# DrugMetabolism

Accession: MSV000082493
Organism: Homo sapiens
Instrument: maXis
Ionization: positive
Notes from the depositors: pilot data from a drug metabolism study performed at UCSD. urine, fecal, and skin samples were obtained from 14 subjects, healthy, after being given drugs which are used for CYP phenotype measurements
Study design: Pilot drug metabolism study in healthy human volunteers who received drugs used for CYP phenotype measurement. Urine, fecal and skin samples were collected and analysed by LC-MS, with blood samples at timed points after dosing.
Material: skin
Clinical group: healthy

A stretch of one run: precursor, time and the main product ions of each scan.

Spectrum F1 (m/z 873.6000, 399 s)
       m/z    int (%)
=====================
   175.131          4
   244.173          4
   505.334          3
   737.506          5
   870.598          6
   871.126          7
   871.606          5
   871.638          7
   872.075          5
   873.601        100

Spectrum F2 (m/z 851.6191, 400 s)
       m/z    int (%)
=====================
   115.072         35
   117.088         77
   137.102         24
   157.120         27
   166.125         28
   175.132        100
   204.153         36
   233.174         84
   262.196         53
   291.216         54

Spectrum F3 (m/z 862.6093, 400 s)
       m/z    int (%)
=====================
   117.088         73
   175.132         88
   185.116         75
   186.124         83
   215.145         79
   244.165         72
   273.187         86
   302.206        100
   679.454         74
   859.074         82

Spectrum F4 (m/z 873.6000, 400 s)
       m/z    int (%)
=====================
   175.130          5
   215.147          3
   505.340          3
   563.371          4
   621.423          3
   870.116          3
   870.609          5
   871.120          6
   871.629         14
   873.599        100

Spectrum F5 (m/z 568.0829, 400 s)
       m/z    int (%)
=====================
    87.039         21
   101.093         21
   108.083         50
   115.071         23
   117.088        100
   137.105         79
   157.118         16
   166.127         40
   175.132         73
   233.172         49

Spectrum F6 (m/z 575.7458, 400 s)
       m/z    int (%)
=====================
   108.082         50
   115.073         50
   117.089         58
   137.104         63
   166.125        100
   175.135         59
   186.127         35
   195.146         42
   233.173         52
   505.328         63

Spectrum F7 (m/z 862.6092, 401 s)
       m/z    int (%)
=====================
    99.077         61
   117.088         70
   175.132         93
   186.124         65
   215.144         69
   244.166         74
   273.186        100
   302.209         77
   331.227         57
   859.081         60

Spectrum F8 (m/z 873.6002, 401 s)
       m/z    int (%)
=====================
   117.088          2
   157.119          2
   175.131          4
   186.119          2
   244.167          2
   563.378          3
   621.423          2
   871.116          5
   871.623          7
   873.599        100

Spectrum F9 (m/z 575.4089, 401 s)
       m/z    int (%)
=====================
   101.093         37
   108.083        100
   115.071         61
   117.086         45
   137.104         44
   166.127         32
   175.134         45
   195.801         35
   215.145         45
   233.176         32

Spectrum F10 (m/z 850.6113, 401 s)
       m/z    int (%)
=====================
    99.077         44
   108.082         47
   115.072         35
   117.088         92
   137.104         41
   175.132        100
   204.154         55
   233.175         97
   262.197         64
   291.218         43

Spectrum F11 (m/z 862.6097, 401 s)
       m/z    int (%)
=====================
   115.072         51
   117.088        100
   175.132         91
   186.123         94
   215.145         94
   233.174         53
   244.167         77
   273.187         89
   302.206         53
   859.079         70

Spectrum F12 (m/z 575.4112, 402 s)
       m/z    int (%)
=====================
    81.027         35
    87.039         48
    99.077         43
   108.084         94
   117.088         92
   137.105         57
   166.125         64
   175.131        100
   215.150         42
   233.174         52
